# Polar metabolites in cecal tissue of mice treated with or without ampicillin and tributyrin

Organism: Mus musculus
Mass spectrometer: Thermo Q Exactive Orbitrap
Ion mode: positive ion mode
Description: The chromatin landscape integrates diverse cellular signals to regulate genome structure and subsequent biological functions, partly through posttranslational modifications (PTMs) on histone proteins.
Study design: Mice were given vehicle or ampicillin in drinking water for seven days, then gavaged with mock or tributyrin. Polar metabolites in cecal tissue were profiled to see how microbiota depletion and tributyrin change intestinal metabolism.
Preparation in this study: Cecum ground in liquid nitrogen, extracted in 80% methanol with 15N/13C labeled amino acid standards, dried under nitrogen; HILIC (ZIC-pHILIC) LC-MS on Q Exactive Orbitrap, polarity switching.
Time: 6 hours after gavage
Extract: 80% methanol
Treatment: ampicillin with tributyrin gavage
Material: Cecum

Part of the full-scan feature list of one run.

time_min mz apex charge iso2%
2.10 200.164 1.6e5 - -
2.10 81.070 1.5e5 - -
2.10 57.069 1.3e5 - -
2.10 313.143 1.3e5 - -
2.10 433.353 1.3e5 - -
2.10 326.305 1.2e5 - -
2.10 123.117 1.1e5 - -
2.10 227.164 1.0e5 - -
2.10 181.159 9.4e4 - -
2.10 198.149 9.1e4 - -
2.10 323.258 8.5e4 - -
2.10 193.159 7.9e4 - -
2.10 133.064 7.8e4 - -
2.10 170.154 7.5e4 - -
2.10 328.321 7.0e4 - -
2.10 216.159 7.0e4 - -
2.10 401.341 7.0e4 - -
2.10 418.352 6.9e4 - -
2.10 436.283 6.6e4 - -
2.10 57.070 6.3e4 - -
2.10 361.201 5.8e4 - -
2.10 360.269 5.2e4 - -
2.10 383.316 5.1e4 - -
2.10 192.151 5.1e4 - -
2.10 416.373 5.1e4 - -
2.11 608.473 5.6e5 - -
2.11 628.183 4.6e5 - -
2.11 504.426 4.6e5 - -
2.11 512.416 4.4e5 - -
2.11 751.510 4.3e5 - -
2.11 542.207 4.2e5 - -
2.11 821.587 3.5e5 - -
2.11 464.314 2.8e5 - -
2.11 600.468 2.8e5 - -
2.11 570.457 2.7e5 - -
2.11 599.390 2.6e5 - -
2.11 526.431 2.6e5 - -
2.11 484.472 2.6e5 - -
2.11 447.347 2.4e5 - -
2.13 387.310 5.7e5 1 -
2.13 330.246 4.1e5 1 -
2.13 72.974 2.1e5 - -
2.13 414.321 1.4e5 - -
2.13 334.253 1.3e5 - -
2.13 368.316 8.1e4 - -
2.13 370.332 7.1e4 - -
2.13 386.209 5.9e4 - -
2.13 129.054 5.2e4 - -
2.13 97.101 5.1e4 - -
2.14 816.588 6.5e5 - -
2.14 468.405 4.3e5 - -
2.14 824.613 4.1e5 - -
2.14 804.589 3.1e5 - -
2.16 405.321 4.0e5 1 -
2.16 295.118 2.5e5 1 -
2.16 397.201 2.3e5 1 -
2.16 299.149 1.8e5 - -
2.16 398.241 1.6e5 - -
2.16 414.215 1.6e5 - -
2.16 91.054 1.3e5 - -
2.16 378.266 1.0e5 - -
2.16 437.194 8.5e4 - -
2.16 165.076 7.6e4 - -
2.16 315.123 7.5e4 - -
2.16 64.016 7.1e4 - -
2.16 388.341 7.0e4 - -
2.16 395.277 6.9e4 - -
2.16 370.294 6.7e4 - -
2.16 332.149 6.7e4 - -
2.16 147.065 5.3e4 - -
2.16 396.295 5.2e4 - -
2.17 772.528 6.0e5 - -
2.17 460.269 4.4e5 - -
2.19 357.300 5.3e5 1 -
2.19 375.311 3.9e5 1 -
2.19 362.290 3.5e5 1 -
2.19 353.269 3.2e5 1 -
2.19 327.253 2.8e5 1 -
2.19 345.264 1.9e5 1 -
2.19 369.263 1.7e5 1 -
2.19 299.258 1.4e5 - -
2.19 351.253 1.3e5 1 -
2.19 392.338 9.9e4 - -
2.19 242.186 9.8e4 - -
2.19 308.295 6.0e4 - -
2.19 280.263 6.0e4 - -
2.19 324.290 5.8e4 - -
2.20 824.651 4.3e5 - -
2.20 868.675 2.8e5 - -
2.20 825.617 2.3e5 - -
2.22 387.193 6.5e5 1 -
2.22 404.220 2.7e5 1 -
2.22 296.258 1.3e5 - -
2.22 371.279 8.3e4 - -
2.22 298.274 5.4e4 - -
2.23 798.634 6.1e5 - -
2.23 738.541 5.8e5 - -
2.23 820.583 4.6e5 - -
2.25 404.300 2.0e5 1 -
2.25 329.269 1.4e5 - -
2.25 316.285 6.1e4 - -
2.25 249.206 5.7e4 - -
2.25 278.248 5.0e4 - -
2.25 791.540 6.5e5 - -
2.25 717.561 5.9e5 - -
2.25 823.602 4.7e5 - -
2.28 347.279 7.5e4 - -
2.28 866.661 7.1e5 - -
2.28 736.527 3.2e5 - -
2.31 184.073 2.4e5 - -
2.31 316.212 1.5e5 - -
2.31 191.164 1.1e5 - -
2.31 228.171 8.3e4 - -
2.31 752.521 5.8e5 - -
2.31 791.624 4.6e5 - -
2.34 239.128 4.2e5 1 -
2.34 163.075 2.5e5 1 -
2.34 271.227 1.0e5 - -
2.34 263.149 7.7e4 - -
2.34 243.183 6.7e4 - -
2.34 728.521 7.1e5 1 -
2.34 816.642 5.5e5 - -
2.37 113.060 2.3e5 - -
2.37 219.123 1.4e5 - -
2.37 198.160 1.2e5 - -
2.37 274.084 1.2e5 - -
2.37 236.149 1.2e5 - -
2.37 280.175 1.1e5 - -
2.37 215.176 7.9e4 - -
2.37 234.185 7.2e4 - -
2.37 274.165 7.1e4 - -
2.37 207.159 7.1e4 - -
2.37 158.154 6.9e4 - -
2.37 296.230 6.6e4 - -
2.37 269.175 5.8e4 - -
2.37 257.057 5.1e4 - -
2.37 720.551 6.7e5 - -
2.37 731.574 4.8e5 - -
2.37 865.650 3.5e5 - -
2.37 714.507 3.5e5 - -
2.40 163.133 5.7e5 1 -
2.40 251.185 1.9e5 1 -
2.40 284.207 1.4e5 - -
2.40 242.211 8.6e4 - -
2.40 211.133 7.5e4 - -
2.40 105.033 6.2e4 - -
2.40 180.159 6.1e4 - -
2.40 214.155 5.7e4 - -
2.40 755.576 6.0e5 - -
2.40 741.559 4.5e5 - -
2.40 843.664 3.8e5 - -
2.40 714.542 3.3e5 - -
2.40 800.579 3.1e5 - -
2.40 739.511 2.8e5 - -
2.43 211.097 3.0e5 - -
2.43 149.060 2.3e5 - -
2.43 279.232 1.2e5 - -
2.43 191.128 1.0e5 - -
2.43 197.117 6.3e4 - -
2.43 379.249 5.1e4 - -
2.43 637.305 3.8e5 - -
2.46 214.180 5.1e5 1 -
2.46 123.080 4.3e5 1 -
2.46 295.227 3.3e5 - -
2.46 115.075 3.2e5 1 -
2.46 119.085 2.4e5 - -
2.46 232.191 1.9e5 - -
2.46 184.145 1.8e5 - -
2.46 201.160 1.8e5 - -
2.46 220.133 1.7e5 1 -
2.46 181.122 1.3e5 - -
2.46 280.139 1.2e5 - -
2.46 121.101 1.2e5 - -
2.46 270.191 1.1e5 - -
2.46 195.138 1.1e5 - -
2.46 277.216 1.0e5 - -
2.46 144.102 9.7e4 - -
2.46 267.159 9.4e4 - -
2.46 137.096 8.5e4 - -
2.46 285.170 8.4e4 - -
2.46 242.175 7.6e4 - -
2.46 263.113 7.5e4 - -
2.46 213.149 7.1e4 - -
2.46 157.086 6.8e4 - -
2.46 209.117 6.7e4 - -
2.46 245.138 6.5e4 - -
2.46 231.123 6.4e4 - -
2.46 239.164 6.3e4 - -
2.46 279.093 6.0e4 - -
2.46 390.071 5.8e4 - -
2.46 328.233 5.7e4 - -
2.46 283.154 5.6e4 - -
2.46 179.107 5.5e4 - -
2.46 125.096 5.2e4 - -
2.46 197.154 5.1e4 - -
2.46 240.181 5.1e4 - -
2.46 208.154 5.0e4 - -
2.46 736.575 6.2e5 - -
2.46 678.506 5.8e5 - -
2.46 802.594 3.5e5 - -
